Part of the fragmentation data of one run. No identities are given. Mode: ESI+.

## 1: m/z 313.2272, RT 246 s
131.0493 / 78
160.1064 / 48
171.0979 / 70
184.1141 / 100
185.1115 / 68
200.0067 / 50
213.1497 / 45
229.1990 / 51
230.9772 / 48
296.0006 / 58

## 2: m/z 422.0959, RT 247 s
46.9877 / 4
74.9459 / 4
123.0236 / 73
124.0279 / 12
165.0707 / 100
166.0739 / 13
206.0923 / 5
402.0869 / 4
420.0918 / 5
422.0980 / 8

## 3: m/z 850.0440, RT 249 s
175.9876 / 17
227.9261 / 19
359.9618 / 18
454.9639 / 21
534.8828 / 19
544.0729 / 18
557.0414 / 22
800.6962 / 18
807.9938 / 100
808.9960 / 18

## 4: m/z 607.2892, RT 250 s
115.0873 / 21
174.0865 / 19
195.0634 / 100
196.0659 / 22
237.0481 / 20
253.1098 / 60
338.2102 / 20
369.0204 / 22
394.2473 / 21
500.0528 / 21

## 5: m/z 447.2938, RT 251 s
97.0429 / 21
115.8980 / 30
139.0796 / 21
202.0499 / 22
276.3242 / 22
351.9936 / 30
411.1129 / 20
428.1093 / 20
428.1463 / 22
447.2934 / 100

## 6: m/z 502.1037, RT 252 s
110.9761 / 35
111.0516 / 48
149.0154 / 35
153.0196 / 100
156.9265 / 49
165.0474 / 38
204.0095 / 49
259.0674 / 35
296.8814 / 37
437.1280 / 38

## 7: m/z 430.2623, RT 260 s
138.0907 / 84
158.1191 / 92
195.0638 / 92
228.2026 / 100
234.1458 / 98
246.1772 / 98
291.1715 / 84
295.1347 / 84
340.2152 / 88
392.2657 / 96

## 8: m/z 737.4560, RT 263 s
124.1114 / 16
139.9447 / 16
157.0936 / 18
304.2828 / 15
309.1386 / 58
311.1573 / 15
351.2284 / 16
368.1302 / 15
380.2162 / 100
381.2234 / 27

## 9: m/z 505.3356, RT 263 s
107.9670 / 12
212.0527 / 10
213.1061 / 10
281.0488 / 11
332.8475 / 10
381.8972 / 11
403.1213 / 11
449.0991 / 11
451.1682 / 13
505.3333 / 100

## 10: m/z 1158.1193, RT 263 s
200.8492 / 20
237.1068 / 100
238.1052 / 30
239.0842 / 19
255.1133 / 19
419.3784 / 15
607.9329 / 18
771.9271 / 15
934.5383 / 21
953.8087 / 19

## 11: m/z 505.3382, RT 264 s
96.0124 / 9
155.0473 / 8
202.1205 / 8
215.1127 / 8
238.1681 / 8
248.1707 / 9
381.4073 / 8
418.4700 / 9
428.9291 / 8
505.3318 / 100

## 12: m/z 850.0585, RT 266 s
82.9691 / 31
173.9946 / 23
331.9692 / 27
375.9500 / 23
461.9656 / 23
537.9112 / 23
550.8018 / 22
656.9556 / 22
675.9695 / 27
807.9977 / 100

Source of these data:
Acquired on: maXis
Run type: standard
Dose: 10 µM
Extract: methanol
Study: NIH Pharmacologically Active Library
